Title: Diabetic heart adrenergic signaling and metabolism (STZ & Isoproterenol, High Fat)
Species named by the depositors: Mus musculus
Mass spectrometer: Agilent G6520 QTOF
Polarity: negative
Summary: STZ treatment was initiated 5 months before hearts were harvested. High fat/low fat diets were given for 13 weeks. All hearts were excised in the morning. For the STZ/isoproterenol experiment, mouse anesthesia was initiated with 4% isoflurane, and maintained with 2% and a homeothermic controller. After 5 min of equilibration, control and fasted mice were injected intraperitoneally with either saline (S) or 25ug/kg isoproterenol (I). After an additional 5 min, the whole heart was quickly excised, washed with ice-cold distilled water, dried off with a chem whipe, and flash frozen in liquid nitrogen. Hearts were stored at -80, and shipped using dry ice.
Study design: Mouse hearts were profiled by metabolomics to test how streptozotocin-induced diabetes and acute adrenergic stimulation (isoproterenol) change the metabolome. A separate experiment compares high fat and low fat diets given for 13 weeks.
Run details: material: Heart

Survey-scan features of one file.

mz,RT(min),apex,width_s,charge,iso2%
233.046,10.33,1.5e3,6,-,-
192.070,10.35,1.0e3,60,-,-
329.094,10.35,9.4e2,51,-,-
156.954,10.35,9.2e2,20,-,-
164.980,10.37,9.8e2,32,-,-
288.908,10.37,8.0e2,17,-,-
291.101,10.37,7.9e2,9,-,-
489.272,10.37,7.0e2,6,-,-
256.854,10.40,1.3e3,32,-,-
193.056,10.40,8.4e2,37,-,-
134.972,10.42,8.4e2,62,-,-
238.888,10.43,1.1e3,33,-,-
177.042,10.45,8.7e2,16,-,-
489.281,10.45,8.1e2,12,-,-
347.092,10.47,1.3e3,62,-,-
198.961,10.47,9.4e2,8,-,-
276.054,10.48,1.3e3,10,-,-
162.962,10.48,7.7e2,39,-,-
326.031,10.50,8.9e2,23,-,-
472.247,10.52,6.8e2,17,-,-
447.270,10.53,9.1e2,24,-,-
263.008,10.53,8.1e2,17,-,-
233.001,10.55,1.3e3,5,-,-
304.857,10.55,7.6e2,13,-,-
228.934,10.55,7.3e2,11,-,-
116.930,10.58,1.2e3,14,-,-
501.268,10.58,7.4e2,38,-,-
515.282,10.58,7.3e2,16,-,-
238.885,10.60,9.3e2,28,-,-
636.213,10.62,1.3e3,146,-,-
339.036,10.62,1.1e3,37,-,-
367.246,10.62,9.8e2,33,-,-
257.819,10.62,7.1e2,31,-,-
415.177,10.62,6.8e2,9,-,-
233.045,10.65,1.4e3,18,-,-
156.954,10.65,7.0e2,12,-,-
389.128,10.67,7.2e2,36,-,-
520.113,10.67,6.8e2,42,-,-
288.069,10.68,9.3e2,40,-,-
288.909,10.68,9.1e2,11,-,-
